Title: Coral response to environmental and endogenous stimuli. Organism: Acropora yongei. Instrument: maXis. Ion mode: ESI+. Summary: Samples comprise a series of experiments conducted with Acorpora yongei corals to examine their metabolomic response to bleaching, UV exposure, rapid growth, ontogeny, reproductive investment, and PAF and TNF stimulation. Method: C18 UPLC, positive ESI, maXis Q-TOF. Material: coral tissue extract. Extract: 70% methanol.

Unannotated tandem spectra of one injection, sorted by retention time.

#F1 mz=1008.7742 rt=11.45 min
**large [> 25 %]** 226.951 / 430.913
**medium [5–25 %]** 158.968 / 244.974 / 265.955 / 348.011 / 362.919 / 498.907 / 634.869 / 641.144 / 673.894 / 757.488 / 766.343 / 770.878 / 775.167 / 839.867 / 861.746 / 940.831

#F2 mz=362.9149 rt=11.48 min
**large [> 25 %]** 90.975 / 158.964 / 226.954 / 230.061 / 232.058 / 240.057 / 242.048
**medium [5–25 %]** 122.979 / 148.116 / 153.138 / 227.252 / 231.070 / 233.052 / 243.059 / 345.236 / 360.242 / 361.169 / 361.233

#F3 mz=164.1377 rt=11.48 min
**large [> 25 %]** 134.096 / 135.103 / 148.111
**medium [5–25 %]** 91.051 / 103.056 / 105.057 / 106.066 / 107.075 / 115.051 / 118.063 / 119.072 / 120.080 / 122.097 / 133.071 / 136.106 / 149.119 / 150.121 / 164.142

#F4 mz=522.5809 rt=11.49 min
**large [> 25 %]** 158.970 / 200.949 / 216.926 / 226.959 / 245.158 / 249.062 / 270.320 / 273.096 / 281.002 / 351.181 / 385.197 / 393.305 / 395.178 / 413.274 / 477.310 / 488.840 / 517.972 / 520.566

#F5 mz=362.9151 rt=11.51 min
**large [> 25 %]** 90.977 / 158.962 / 226.948 / 230.057
**medium [5–25 %]** 124.113 / 132.991 / 149.118 / 193.083 / 217.034 / 225.904 / 227.961 / 229.218 / 232.061 / 235.119 / 240.050 / 344.234 / 346.219 / 361.182

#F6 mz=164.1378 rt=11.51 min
**large [> 25 %]** 134.096 / 135.103 / 148.112
**medium [5–25 %]** 91.055 / 94.082 / 105.053 / 107.086 / 108.071 / 118.063 / 120.082 / 121.088 / 122.087 / 135.961 / 136.102 / 146.093 / 147.101 / 149.119
**small [≤ 5 %]** 115.055

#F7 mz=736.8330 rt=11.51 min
**large [> 25 %]** 226.951 / 430.917 / 498.897 / 566.897
**medium [5–25 %]** 158.959 / 265.966 / 294.935 / 362.933 / 399.119 / 401.935 / 525.481 / 534.879 / 566.885 / 567.881 / 634.859 / 666.513 / 702.842 / 704.875

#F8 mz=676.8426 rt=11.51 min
**large [> 25 %]** 200.951 / 226.952 / 265.975 / 336.925 / 362.923 / 404.915 / 469.931 / 472.894
**medium [5–25 %]** 149.067 / 239.966 / 265.956 / 269.996 / 337.919 / 343.968 / 378.899 / 473.895 / 537.916 / 540.876

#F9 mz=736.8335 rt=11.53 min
**large [> 25 %]** 226.950 / 362.922 / 430.910 / 498.898
**medium [5–25 %]** 158.961 / 218.918 / 294.926 / 336.947 / 399.227 / 431.917 / 540.907 / 566.892 / 598.839 / 635.866 / 647.740 / 670.547 / 702.856 / 704.870

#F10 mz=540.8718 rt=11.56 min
**large [> 25 %]** 135.002 / 200.950 / 226.952 / 284.302 / 523.533
**medium [5–25 %]** 69.943 / 129.991 / 130.985 / 158.961 / 198.975 / 266.277 / 269.988 / 285.295 / 336.937 / 365.144 / 473.307 / 522.524 / 539.337

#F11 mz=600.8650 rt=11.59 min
**large [> 25 %]** 158.964 / 226.948 / 294.939 / 362.927 / 394.871 / 430.909 / 498.900
**medium [5–25 %]** 200.959 / 227.951 / 258.898 / 259.911 / 290.108 / 363.932 / 438.999 / 439.166 / 500.897 / 533.438 / 535.214

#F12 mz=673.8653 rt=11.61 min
**large [> 25 %]** 197.972 / 200.952 / 226.951 / 265.959 / 336.931
**medium [5–25 %]** 125.019 / 132.986 / 228.905 / 310.933 / 331.174 / 333.085 / 333.950 / 335.141 / 373.014 / 379.920 / 394.303 / 401.929 / 460.250

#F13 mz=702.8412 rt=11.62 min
**large [> 25 %]** 226.950
**medium [5–25 %]** 158.963 / 294.939 / 362.925 / 430.911
**small [≤ 5 %]** 129.983 / 227.947 / 265.952 / 364.919 / 431.919 / 498.898 / 620.269 / 691.323

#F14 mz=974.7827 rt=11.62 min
**large [> 25 %]** 226.949 / 362.923 / 430.911 / 498.900 / 566.883 / 634.874 / 702.859
**medium [5–25 %]** 158.963 / 295.943 / 500.906 / 567.889 / 568.862 / 618.461 / 635.878 / 660.805 / 771.867 / 796.360 / 906.819

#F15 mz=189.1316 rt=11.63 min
**large [> 25 %]** 134.094 / 149.118
**medium [5–25 %]** 107.086 / 117.070 / 118.968 / 120.082 / 134.071 / 135.097 / 147.078 / 149.161 / 150.123 / 158.110 / 160.112 / 163.078 / 173.106 / 174.121 / 175.136 / 176.099

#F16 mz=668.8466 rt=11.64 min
**large [> 25 %]** 226.950 / 227.954 / 362.925 / 430.911 / 498.902 / 566.888
**medium [5–25 %]** 117.090 / 158.960 / 158.982 / 226.997 / 311.938 / 391.912 / 394.885 / 431.907 / 466.957 / 490.874 / 523.371 / 567.886

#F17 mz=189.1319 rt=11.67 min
**large [> 25 %]** 134.096 / 148.110 / 149.119 / 150.120
**medium [5–25 %]** 91.054 / 108.902 / 115.055 / 117.066 / 121.085 / 128.064 / 135.104 / 146.093 / 147.100 / 158.090 / 160.113 / 172.101 / 174.112 / 175.113

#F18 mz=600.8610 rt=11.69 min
**large [> 25 %]** 226.949
**medium [5–25 %]** 158.961 / 200.967 / 217.119 / 218.920 / 227.948 / 258.906 / 289.966 / 294.935 / 311.010 / 327.912 / 362.918 / 378.921 / 420.849 / 430.915 / 432.924 / 498.903 / 566.887

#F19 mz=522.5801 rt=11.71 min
**large [> 25 %]** 121.066 / 140.970 / 158.964 / 176.118 / 181.091 / 184.890 / 200.946 / 204.138 / 223.086 / 226.957 / 270.311 / 283.148 / 287.157 / 291.157 / 341.198 / 351.168 / 461.349 / 520.325

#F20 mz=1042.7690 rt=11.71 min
**large [> 25 %]** 158.964 / 226.950 / 430.914 / 498.896 / 566.888 / 634.877 / 702.866 / 770.844
**medium [5–25 %]** 200.955 / 265.963 / 301.220 / 362.925 / 431.926 / 540.903 / 568.874 / 629.520 / 703.865 / 843.197

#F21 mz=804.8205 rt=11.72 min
**large [> 25 %]** 226.950 / 362.924 / 430.912 / 498.898
**medium [5–25 %]** 158.965 / 198.959 / 200.952 / 251.161 / 294.933 / 394.873 / 432.914 / 532.879 / 556.872 / 566.896 / 570.945 / 634.899 / 669.157 / 702.867

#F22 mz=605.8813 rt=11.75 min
**large [> 25 %]** 129.987 / 158.963 / 197.972 / 200.951 / 265.963
**medium [5–25 %]** 201.200 / 226.951 / 231.097 / 240.052 / 243.941 / 301.213 / 310.934 / 311.917 / 336.931 / 404.918 / 405.218 / 538.818 / 540.343

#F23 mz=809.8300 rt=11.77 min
**large [> 25 %]** 150.127 / 226.950 / 265.964 / 336.931 / 472.912
**medium [5–25 %]** 151.129 / 158.965 / 227.943 / 247.034 / 362.927 / 401.936 / 404.923 / 422.911 / 430.907 / 469.921 / 567.172 / 634.865 / 635.437

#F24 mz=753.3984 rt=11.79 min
**large [> 25 %]** 226.950 / 685.437 / 686.440
**medium [5–25 %]** 228.954 / 265.973 / 316.125 / 352.896 / 354.887 / 362.930 / 396.877 / 401.949 / 480.878 / 600.835 / 685.528 / 686.227 / 687.446 / 709.371 / 711.373

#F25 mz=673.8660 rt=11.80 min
**large [> 25 %]** 200.954 / 226.948 / 265.963 / 362.937
**medium [5–25 %]** 130.991 / 158.965 / 197.100 / 201.958 / 227.955 / 267.960 / 336.924 / 404.911 / 431.342 / 449.324 / 502.860 / 575.497 / 605.316 / 671.581

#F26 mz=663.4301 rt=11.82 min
**large [> 25 %]** 226.952 / 362.933 / 495.268 / 551.333 / 552.333 / 607.398 / 608.395
**medium [5–25 %]** 129.984 / 159.966 / 200.950 / 256.961 / 420.885 / 434.893 / 439.208 / 459.225 / 496.275 / 553.327 / 609.389

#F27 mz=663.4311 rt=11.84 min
**large [> 25 %]** 200.956 / 439.205 / 495.266 / 551.328 / 552.331 / 607.393 / 608.392
**medium [5–25 %]** 226.953 / 258.906 / 265.954 / 352.898 / 362.944 / 401.925 / 407.277 / 430.937 / 447.924 / 495.135 / 553.342

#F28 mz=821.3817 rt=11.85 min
**large [> 25 %]** 158.969 / 226.951 / 685.439 / 686.446
**medium [5–25 %]** 164.150 / 197.981 / 265.963 / 362.928 / 430.911 / 446.893 / 498.903 / 579.294 / 594.510 / 605.919 / 606.899 / 669.210 / 685.809 / 687.444

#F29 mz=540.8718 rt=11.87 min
**large [> 25 %]** 129.986 / 200.952 / 226.955 / 270.971 / 497.283
**medium [5–25 %]** 135.002 / 158.965 / 197.975 / 221.117 / 221.973 / 227.947 / 265.962 / 281.300 / 283.275 / 294.937 / 300.304 / 520.324 / 539.283

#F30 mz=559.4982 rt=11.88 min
**large [> 25 %]** 148.934 / 158.965 / 216.921 / 218.919 / 226.948 / 263.128 / 265.970 / 276.934 / 336.957 / 362.929 / 366.904 / 372.116 / 376.274 / 419.064 / 421.075 / 473.414 / 482.354 / 557.397

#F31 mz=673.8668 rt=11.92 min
**large [> 25 %]** 200.952 / 226.950 / 265.964 / 336.929 / 362.928 / 404.919
**medium [5–25 %]** 119.010 / 266.967 / 317.155 / 320.955 / 401.941 / 430.239 / 438.947 / 439.877 / 456.847 / 578.283 / 670.409 / 671.415

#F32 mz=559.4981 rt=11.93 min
**large [> 25 %]** 134.999 / 158.963 / 200.948 / 216.921 / 218.917 / 226.952 / 237.147 / 244.967 / 267.148 / 293.126 / 352.898 / 353.908 / 362.920 / 395.161 / 406.885 / 420.881 / 490.842 / 492.193

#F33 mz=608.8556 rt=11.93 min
**large [> 25 %]** 200.949 / 336.923 / 404.914
**medium [5–25 %]** 129.990 / 200.985 / 242.925 / 294.935 / 337.928 / 349.199 / 379.933 / 430.913 / 447.914 / 469.905 / 472.908 / 507.417 / 543.432 / 573.300 / 606.455

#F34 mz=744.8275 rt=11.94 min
**large [> 25 %]** 158.963 / 226.949 / 265.959 / 336.922 / 401.932 / 404.908 / 430.911 / 469.929 / 472.899 / 540.887 / 608.896
**medium [5–25 %]** 200.953 / 270.971 / 294.935 / 337.930 / 605.911 / 656.837 / 674.929

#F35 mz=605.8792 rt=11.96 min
**large [> 25 %]** 129.988 / 200.951 / 336.928
**medium [5–25 %]** 158.962 / 197.975 / 198.959 / 226.951 / 240.055 / 243.933 / 265.961 / 303.150 / 309.132 / 332.748 / 333.939 / 362.924 / 447.889 / 469.096 / 603.411

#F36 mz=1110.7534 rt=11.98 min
**large [> 25 %]** 226.950 / 362.926 / 430.914 / 498.906 / 566.887 / 566.927 / 634.881 / 702.852 / 703.859 / 770.841
**medium [5–25 %]** 158.967 / 431.912 / 432.901 / 631.538 / 705.938 / 725.863 / 838.834 / 839.871

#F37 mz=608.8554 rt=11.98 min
**large [> 25 %]** 158.961 / 200.950 / 226.946 / 265.958 / 336.923 / 401.954 / 404.913
**medium [5–25 %]** 129.990 / 197.978 / 227.952 / 243.925 / 245.079 / 266.961 / 268.928 / 294.938 / 333.942 / 338.924 / 381.079

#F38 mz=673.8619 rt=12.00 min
**large [> 25 %]** 158.964 / 200.953 / 226.950 / 265.962 / 336.927
**medium [5–25 %]** 132.987 / 270.989 / 305.996 / 362.943 / 393.299 / 404.912 / 420.889 / 431.914 / 434.893 / 436.875 / 465.945 / 498.908 / 570.867

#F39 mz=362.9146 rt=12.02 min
**large [> 25 %]** 90.978 / 158.964 / 230.057 / 232.056
**medium [5–25 %]** 149.121 / 159.971 / 211.006 / 226.946 / 227.953 / 231.067 / 231.109 / 233.059 / 240.056 / 241.050 / 242.051 / 346.202 / 361.240 / 361.267

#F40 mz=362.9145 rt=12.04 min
**large [> 25 %]** 90.975 / 158.963 / 226.953 / 231.063 / 242.052 / 361.144 / 361.189
**medium [5–25 %]** 111.045 / 150.126 / 159.819 / 207.028 / 218.039 / 232.059 / 240.053 / 243.052 / 275.119 / 361.227 / 361.265

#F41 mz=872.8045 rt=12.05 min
**large [> 25 %]** 226.948 / 430.912
**medium [5–25 %]** 227.951 / 242.929 / 243.946 / 294.935 / 362.919 / 363.937 / 378.929 / 401.951 / 422.888 / 431.923 / 490.882 / 498.908 / 559.946 / 566.904 / 600.861 / 675.115

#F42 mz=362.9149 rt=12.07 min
**large [> 25 %]** 158.965 / 226.954 / 230.061
**medium [5–25 %]** 90.978 / 159.968 / 193.086 / 217.140 / 231.068 / 232.050 / 240.056 / 241.061 / 242.051 / 342.243 / 345.228 / 348.144

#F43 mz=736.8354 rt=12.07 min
**large [> 25 %]** 226.951 / 362.926 / 430.916 / 566.898
**medium [5–25 %]** 135.053 / 160.966 / 227.951 / 294.943 / 389.250 / 464.883 / 498.899 / 500.899 / 566.987 / 572.668 / 597.565 / 634.877 / 706.854 / 722.805

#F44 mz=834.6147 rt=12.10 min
**large [> 25 %]** 158.963 / 226.951 / 294.937 / 362.928 / 430.913 / 498.895
**medium [5–25 %]** 144.118 / 178.971 / 265.953 / 352.917 / 422.894 / 447.894 / 512.312 / 555.905 / 565.831 / 566.885 / 626.842 / 702.846

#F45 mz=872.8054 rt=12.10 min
**large [> 25 %]** 226.950 / 362.924
**medium [5–25 %]** 158.961 / 227.949 / 244.924 / 265.146 / 294.928 / 430.913 / 432.922 / 498.903 / 566.889 / 567.053 / 626.847 / 638.857 / 668.797 / 702.863 / 770.869 / 845.806

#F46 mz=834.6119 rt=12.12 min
**large [> 25 %]** 226.949 / 294.936 / 362.925 / 430.912
**medium [5–25 %]** 158.964 / 239.972 / 249.159 / 265.953 / 341.172 / 363.007 / 394.236 / 418.908 / 437.172 / 498.903 / 566.888 / 605.892 / 702.857 / 828.673

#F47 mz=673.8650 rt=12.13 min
**large [> 25 %]** 200.951 / 226.948 / 265.962 / 336.928
**medium [5–25 %]** 129.993 / 158.966 / 160.971 / 197.983 / 221.967 / 242.931 / 243.944 / 266.975 / 294.949 / 353.205 / 401.936 / 402.007 / 447.906 / 608.393

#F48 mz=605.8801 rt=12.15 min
**large [> 25 %]** 200.951 / 226.948 / 265.961
**medium [5–25 %]** 129.987 / 158.965 / 174.932 / 227.951 / 239.952 / 243.936 / 266.969 / 302.242 / 305.948 / 311.937 / 320.900 / 336.925 / 437.183 / 446.407 / 513.320

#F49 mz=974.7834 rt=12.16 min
**large [> 25 %]** 226.950 / 362.924 / 430.911 / 498.897 / 566.885
**medium [5–25 %]** 158.963 / 294.943 / 436.850 / 467.265 / 498.539 / 522.592 / 567.882 / 634.880 / 636.884 / 702.854 / 770.859 / 838.863 / 906.823

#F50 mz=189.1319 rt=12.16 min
**large [> 25 %]** 134.096 / 149.117 / 174.134
**medium [5–25 %]** 106.063 / 107.086 / 108.079 / 115.054 / 120.084 / 133.084 / 135.102 / 146.107 / 148.113 / 155.062 / 160.114 / 172.105 / 173.116 / 175.115 / 189.134

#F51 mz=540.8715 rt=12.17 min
**large [> 25 %]** 200.950 / 226.950
**medium [5–25 %]** 107.965 / 129.992 / 158.962 / 201.955 / 203.030 / 221.969 / 224.959 / 239.980 / 242.930 / 252.097 / 265.961 / 268.953 / 330.178 / 524.344 / 537.595 / 539.323

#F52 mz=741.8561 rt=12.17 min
**large [> 25 %]** 158.961 / 200.949 / 226.947 / 265.960 / 294.939 / 336.925 / 401.936 / 404.917 / 430.914
**medium [5–25 %]** 201.948 / 227.957 / 242.928 / 289.139 / 362.919 / 363.921 / 447.105 / 469.910 / 472.891

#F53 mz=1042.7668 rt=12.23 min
**large [> 25 %]** 226.951 / 362.925 / 430.914 / 431.922 / 498.910 / 499.907 / 566.891 / 634.874 / 770.854 / 907.828
**medium [5–25 %]** 158.965 / 294.935 / 498.990 / 540.900 / 702.873 / 771.844 / 838.858 / 906.831

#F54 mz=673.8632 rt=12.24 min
**large [> 25 %]** 158.965 / 197.969 / 200.952 / 226.950 / 265.964 / 336.928 / 404.910
**medium [5–25 %]** 106.953 / 159.971 / 227.959 / 228.957 / 306.940 / 333.957 / 363.191 / 401.941 / 532.404 / 592.779 / 671.589

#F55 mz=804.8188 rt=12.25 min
**large [> 25 %]** 158.961 / 226.951 / 227.947 / 294.941 / 362.927 / 430.914 / 498.898 / 566.897
**medium [5–25 %]** 228.951 / 242.922 / 313.131 / 363.938 / 432.910 / 463.879 / 499.893 / 502.959 / 530.867 / 772.857

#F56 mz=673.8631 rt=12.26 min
**large [> 25 %]** 158.961 / 200.950 / 226.951 / 243.947 / 265.961 / 336.927
**medium [5–25 %]** 266.954 / 268.950 / 294.934 / 364.979 / 393.048 / 401.926 / 404.910 / 404.942 / 413.064 / 435.909 / 469.917 / 610.482

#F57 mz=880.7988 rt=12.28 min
**large [> 25 %]** 226.951 / 401.946 / 472.907 / 605.886 / 608.876 / 741.852
**medium [5–25 %]** 278.974 / 294.949 / 362.926 / 431.919 / 469.920 / 537.931 / 541.903 / 610.944 / 673.858 / 676.869 / 744.845 / 861.481

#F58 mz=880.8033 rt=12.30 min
**large [> 25 %]** 226.932 / 404.871 / 608.833 / 676.806
**medium [5–25 %]** 217.086 / 260.879 / 364.894 / 375.909 / 379.882 / 430.874 / 431.888 / 474.980 / 498.866 / 537.868 / 606.830 / 673.836 / 741.803 / 744.787

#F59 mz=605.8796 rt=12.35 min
**large [> 25 %]** 129.965 / 158.937 / 200.919 / 226.913 / 265.914
**medium [5–25 %]** 174.931 / 194.084 / 197.941 / 201.206 / 228.923 / 243.903 / 249.111 / 336.875 / 367.119 / 379.853 / 445.822 / 603.450 / 604.329

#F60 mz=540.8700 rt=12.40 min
**large [> 25 %]** 129.989 / 158.964 / 200.951
**medium [5–25 %]** 126.928 / 135.002 / 159.974 / 197.970 / 211.096 / 226.950 / 239.961 / 265.964 / 270.973 / 303.234 / 336.926 / 353.191 / 365.097 / 379.900 / 471.281

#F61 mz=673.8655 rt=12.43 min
**large [> 25 %]** 200.952 / 226.949 / 265.959 / 336.926
**medium [5–25 %]** 129.987 / 150.973 / 158.965 / 234.914 / 266.966 / 294.938 / 336.986 / 378.897 / 402.960 / 404.910 / 430.912 / 438.253 / 503.439 / 514.894

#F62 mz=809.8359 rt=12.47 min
**large [> 25 %]** 150.128 / 226.952 / 265.966 / 336.927 / 362.929 / 401.939 / 404.913 / 430.908 / 469.930 / 472.905
**medium [5–25 %]** 197.985 / 200.950 / 332.918 / 402.977 / 447.910 / 470.930 / 515.876 / 694.390

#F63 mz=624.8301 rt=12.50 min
**large [> 25 %]** 216.924 / 226.949 / 362.927
**medium [5–25 %]** 145.969 / 159.969 / 200.962 / 217.928 / 218.920 / 265.965 / 285.929 / 294.944 / 298.908 / 310.935 / 311.301 / 329.228 / 352.890 / 412.848 / 543.905

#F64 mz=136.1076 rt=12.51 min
**large [> 25 %]** 120.081 / 121.090
**medium [5–25 %]** 91.056 / 106.065 / 107.071 / 122.093 / 133.090 / 134.097
**small [≤ 5 %]** 86.968 / 94.067 / 103.050 / 104.044 / 107.087 / 108.080 / 118.064 / 120.894 / 124.074 / 132.082

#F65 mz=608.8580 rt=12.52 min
**large [> 25 %]** 158.965 / 200.953 / 226.951 / 265.962 / 336.925 / 337.935 / 404.917 / 498.882
**medium [5–25 %]** 129.989 / 150.982 / 197.979 / 249.120 / 270.983 / 362.933 / 406.913 / 430.918 / 566.888 / 606.539

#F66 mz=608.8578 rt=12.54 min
**large [> 25 %]** 200.961 / 226.964 / 265.975 / 336.943 / 404.934
**medium [5–25 %]** 129.995 / 158.974 / 172.122 / 227.959 / 293.958 / 338.978 / 362.946 / 378.931 / 432.949 / 445.231 / 446.912 / 469.936 / 472.465

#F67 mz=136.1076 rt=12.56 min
**large [> 25 %]** 106.080 / 120.098 / 121.106 / 134.115
**medium [5–25 %]** 104.059 / 118.081 / 122.109
**small [≤ 5 %]** 92.064 / 93.084 / 95.009 / 103.068 / 104.073 / 105.074 / 107.089 / 108.096 / 109.934 / 119.093 / 133.109

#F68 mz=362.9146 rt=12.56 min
**large [> 25 %]** 158.987 / 230.093 / 232.090 / 240.093
**medium [5–25 %]** 90.991 / 91.993 / 138.028 / 159.986 / 191.089 / 213.224 / 215.062 / 216.079 / 226.985 / 227.988 / 231.099 / 246.104 / 280.133 / 301.872

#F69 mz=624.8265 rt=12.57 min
**large [> 25 %]** 158.985 / 216.952 / 226.983 / 336.973
**medium [5–25 %]** 130.010 / 200.985 / 217.955 / 218.950 / 263.130 / 295.200 / 338.386 / 351.206 / 352.935 / 362.981 / 364.986 / 404.980 / 451.339 / 502.938

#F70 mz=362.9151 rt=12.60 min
**large [> 25 %]** 158.978 / 230.076 / 232.078
**medium [5–25 %]** 90.987 / 148.139 / 160.980 / 179.161 / 209.803 / 226.970 / 231.087 / 233.076 / 234.080 / 234.153 / 240.077 / 241.077 / 285.079 / 333.025 / 360.301

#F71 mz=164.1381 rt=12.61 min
**large [> 25 %]** 134.108 / 135.115
**medium [5–25 %]** 91.067 / 94.073 / 108.087 / 117.081 / 120.095 / 121.097 / 130.977 / 132.075 / 133.094 / 136.119 / 137.106 / 146.107 / 148.124 / 149.134 / 150.137 / 151.139

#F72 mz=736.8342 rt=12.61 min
**large [> 25 %]** 158.978 / 226.972 / 362.956 / 430.951 / 498.943 / 566.940 / 634.929 / 702.933
**medium [5–25 %]** 160.980 / 232.924 / 294.965 / 336.963 / 394.921 / 401.964 / 406.016 / 540.952 / 567.948 / 723.036

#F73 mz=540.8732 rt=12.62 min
**large [> 25 %]** 200.970
**medium [5–25 %]** 130.001 / 135.014 / 158.980 / 160.980 / 226.971 / 242.953 / 243.950 / 263.145 / 265.988 / 268.972 / 283.314 / 291.221 / 313.099 / 313.913 / 362.984 / 378.228 / 378.945

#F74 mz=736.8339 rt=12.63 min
**large [> 25 %]** 158.965 / 226.957 / 362.938
**medium [5–25 %]** 200.954 / 218.914 / 227.960 / 294.944 / 295.952 / 369.331 / 430.925 / 432.925 / 464.907 / 498.918 / 540.898 / 635.020 / 669.276 / 669.611 / 702.881
